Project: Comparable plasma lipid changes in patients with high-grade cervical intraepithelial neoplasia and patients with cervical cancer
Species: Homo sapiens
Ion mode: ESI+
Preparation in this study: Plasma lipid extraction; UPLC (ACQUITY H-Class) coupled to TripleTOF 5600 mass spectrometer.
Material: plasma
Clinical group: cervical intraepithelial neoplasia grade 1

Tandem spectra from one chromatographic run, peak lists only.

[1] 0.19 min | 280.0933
149.022   100
149.027   45
150.020   21
150.025   79
205.082   21
205.087   21
205.091   15
206.085   45
206.089   42

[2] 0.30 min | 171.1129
72.040   39
89.066   20
89.070   39
89.076   61
94.064   20
97.100   20
99.042   20
101.107   20
112.095   20
171.111   100

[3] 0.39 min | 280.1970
149.022   84
149.025   58
150.025   100
205.082   18
206.081   13
206.085   29
206.091   45
206.095   24

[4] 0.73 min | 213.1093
81.013   5
83.087   5
95.046   5
97.098   5
121.101   5
126.091   5
127.072   5
127.091   5
128.953   5
129.043   5
130.120   5
135.074   5
142.081   5
143.088   5
146.918   5
171.143   10
213.107   100
213.111   47

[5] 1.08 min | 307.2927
59.064   5
84.084   5
207.212   5
220.186   5
224.208   5
243.102   5
247.055   5
247.097   5
248.090   5
249.164   5
259.172   5
307.289   45
307.296   100

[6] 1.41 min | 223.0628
64.978   5
149.027   11
207.027   67
207.031   61
207.037   50
223.059   55
223.063   100

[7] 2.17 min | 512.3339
102.129   5
177.112   5
184.059   5
322.281   5
327.197   5
327.205   11
335.253   5
351.135   5
379.234   5
391.937   5
408.120   5
424.354   11
450.803   5
512.327   45
512.336   100

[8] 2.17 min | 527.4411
59.069   9
386.269   19
527.435   100
527.445   57

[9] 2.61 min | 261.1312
59.060   8
98.973   8
98.985   8
99.976   8
113.053   8
140.117   8
144.929   8
158.993   8
160.112   8
183.031   8
187.158   8
191.187   8
200.967   8
201.069   8
261.132   100

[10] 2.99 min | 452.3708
85.028   4
137.130   4
227.146   4
239.144   9
269.180   4
302.166   4
369.209   4
389.349   4
390.010   4
410.110   4
410.239   4
416.368   4
417.332   4
417.346   9
434.308   4
452.371   81
452.377   100

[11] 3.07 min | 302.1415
59.068   4
80.950   4
213.964   4
221.122   4
239.120   4
240.129   4
242.004   4
285.211   8
285.245   8
302.142   100

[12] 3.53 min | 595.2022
59.061   11
595.197   100
595.207   61

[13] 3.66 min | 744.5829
302.901   3
662.852   3
682.190   3
683.121   3
744.582   100
744.589   97

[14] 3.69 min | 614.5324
281.243   33
281.250   28
299.255   28
317.266   100
317.271   67
317.278   55
597.491   28
614.530   61
614.541   55

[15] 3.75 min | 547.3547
87.102   6
88.110   6
217.046   6
432.070   6
485.832   6
487.256   12
488.248   6
488.286   19
547.356   100

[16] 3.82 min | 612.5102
279.242   12
559.470   12
577.468   12
595.451   12
595.469   19
595.486   25
595.493   25
595.503   37
612.503   100
612.514   87

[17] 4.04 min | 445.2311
59.062   35
59.067   30
59.071   10
341.010   10
429.073   10
445.228   100
445.234   70

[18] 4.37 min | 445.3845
59.062   54
59.068   20
59.072   13
341.020   13
427.389   13
429.079   13
445.383   100

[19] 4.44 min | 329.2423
98.981   12
174.988   12
174.997   18
176.984   15
176.990   15
250.994   12
251.000   12
252.992   15
252.997   25
329.239   75
329.244   100

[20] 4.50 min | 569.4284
477.372   8
552.441   8
552.474   21
569.433   100

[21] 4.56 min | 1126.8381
915.720   7
1002.842   7
1004.780   7
1014.954   7
1034.638   7
1037.735   7
1037.804   7
1039.598   7
1064.620   7
1065.436   7
1066.765   7
1066.968   7
1067.185   7
1126.835   100
1126.850   85

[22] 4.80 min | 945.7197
764.758   4
779.311   4
812.295   4
813.895   4
821.863   4
822.730   4
823.703   4
823.946   4
824.080   4
825.626   4
825.866   4
832.016   4
839.892   4
853.476   4
860.648   4
945.709   100
945.717   64
945.726   68

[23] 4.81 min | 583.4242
117.116   16
121.102   5
145.098   5
159.114   5
171.126   5
179.128   5
271.200   5
281.243   5
289.193   5
363.236   5
365.237   5
408.931   5
412.255   5
413.263   5
419.001   5
429.264   5
458.970   5
583.418   53
583.422   63
583.425   36
583.429   90
583.432   100

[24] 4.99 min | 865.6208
383.225   4
803.781   7
865.617   100
865.625   41

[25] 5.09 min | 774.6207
608.865   5
626.970   5
671.020   5
712.800   5
712.977   5
713.351   5
715.111   5
729.586   5
729.742   5
730.086   5
730.827   5
774.610   100
774.621   80
774.629   96

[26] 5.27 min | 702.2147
223.056   8
297.083   8
315.089   12
371.105   16
445.130   23
667.175   16
702.209   100
702.220   64

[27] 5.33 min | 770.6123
476.856   5
682.901   5
687.676   5
706.908   5
708.374   5
708.675   5
708.859   5
709.051   5
710.365   5
710.783   5
752.484   10
770.607   40
770.618   100

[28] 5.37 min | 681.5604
672.979   15
681.554   100
681.561   92

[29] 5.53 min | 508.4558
446.891   5
491.422   20
491.428   45
491.437   15
491.444   25
508.449   100
508.461   65

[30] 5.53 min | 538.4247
281.048   11
282.054   11
505.099   35
521.114   11
538.421   100
538.427   94

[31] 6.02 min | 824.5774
166.066   4
806.527   14
806.559   14
806.571   31
806.579   14
824.567   100
824.587   95

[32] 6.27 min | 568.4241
338.258   9
476.367   14
551.439   14
568.422   64
568.429   100

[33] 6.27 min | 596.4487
151.072   32
411.244   32
579.107   65
579.477   100
596.442   100

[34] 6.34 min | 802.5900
784.552   28
784.564   47
784.576   66
784.592   43
784.612   24
802.586   100

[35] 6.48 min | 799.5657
184.067   5
781.519   14
781.547   19
781.555   14
781.567   19
781.598   14
799.558   85
799.566   100

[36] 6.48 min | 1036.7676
429.232   5
618.242   5
781.567   5
842.702   5
874.274   5
902.837   5
913.140   5
913.550   5
915.327   5
932.229   5
932.907   5
944.647   5
949.116   5
952.628   5
974.685   5
1036.753   43
1036.758   100
1036.762   42
1036.767   33
1036.771   47
1036.776   19
1036.781   62

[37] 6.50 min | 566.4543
104.105   5
132.139   5
179.122   5
327.235   5
412.296   5
441.837   5
460.782   5
474.340   5
480.778   5
486.339   5
502.863   5
506.227   5
507.363   5
522.463   5
522.848   5
525.202   5
549.334   5
566.453   95
566.460   100

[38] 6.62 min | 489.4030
59.063   16
175.032   5
328.254   5
361.857   5
364.352   5
377.803   5
404.871   5
406.129   5
409.115   5
409.899   5
427.922   5
431.158   5
487.874   10
489.401   85
489.407   100

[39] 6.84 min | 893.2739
59.060   4
752.513   8
829.656   4
893.263   100
893.275   99

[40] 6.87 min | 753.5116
184.076   3
691.926   3
692.989   3
693.882   3
700.418   3
701.664   3
709.718   3
753.505   100
753.513   76
753.521   79

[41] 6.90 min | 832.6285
594.342   5
708.822   10
832.616   100
832.625   47
832.637   64

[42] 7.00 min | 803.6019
184.072   9
785.560   14
785.568   18
785.579   22
785.599   22
801.104   9
803.597   100
803.609   83

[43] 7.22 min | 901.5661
624.479   20
624.500   32
624.511   43
624.518   35
624.525   16
884.514   20
884.527   27
884.535   35
901.559   81
901.572   100

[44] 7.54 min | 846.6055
144.928   4
846.597   94
846.613   100

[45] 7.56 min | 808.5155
723.534   16
746.544   11
808.508   88
808.516   100

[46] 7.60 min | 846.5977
830.568   4
846.590   100
846.606   83

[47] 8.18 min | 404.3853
105.069   11
369.336   28
369.347   100
369.352   72
387.166   16
387.182   28
387.191   22
404.389   39

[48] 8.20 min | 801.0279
783.557   54
783.565   67
783.581   100
801.020   74
801.028   67

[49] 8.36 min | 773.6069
428.918   7
715.563   23
715.571   38
769.544   23
773.599   100
773.606   92

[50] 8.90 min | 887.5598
627.520   100
627.527   68
627.541   68
627.552   49
887.555   96
887.568   93

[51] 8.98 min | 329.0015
98.981   9
98.984   19
174.979   9
174.992   24
174.996   29
176.991   24
250.995   9
251.004   14
252.991   24
253.000   52
329.005   100

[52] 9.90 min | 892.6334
834.570   35
834.591   84
834.607   84
834.623   63
892.624   100
892.633   93
892.646   99

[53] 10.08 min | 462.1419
341.016   17
429.077   21
429.089   47
444.202   9
445.102   39
445.111   39
445.116   100
445.128   60
445.137   30
462.145   60

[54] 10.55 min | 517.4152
59.060   6
330.217   13
331.206   26
465.253   13
517.417   100

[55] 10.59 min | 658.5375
287.239   10
337.257   10
337.272   34
339.284   10
623.498   10
623.509   15
641.496   15
641.506   25
641.524   20
658.537   100

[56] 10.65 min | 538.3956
520.499   15
521.150   11
538.388   85
538.395   100
538.402   55

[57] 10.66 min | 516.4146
59.062   7
115.077   7
143.016   14
283.256   7
329.207   14
329.217   36
330.210   14
516.413   100
516.419   86

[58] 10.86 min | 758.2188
734.549   61
754.577   61
756.562   61
758.222   100
758.230   80

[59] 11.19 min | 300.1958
89.066   10
133.087   10
177.111   10
195.123   10
282.045   10
283.164   21
283.171   69
283.176   100
283.185   26
283.280   10
283.954   5
285.725   5
286.239   5
290.125   5
300.198   31

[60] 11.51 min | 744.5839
184.079   5
603.513   15
603.527   19
603.541   24
668.452   5
744.574   91
744.582   100
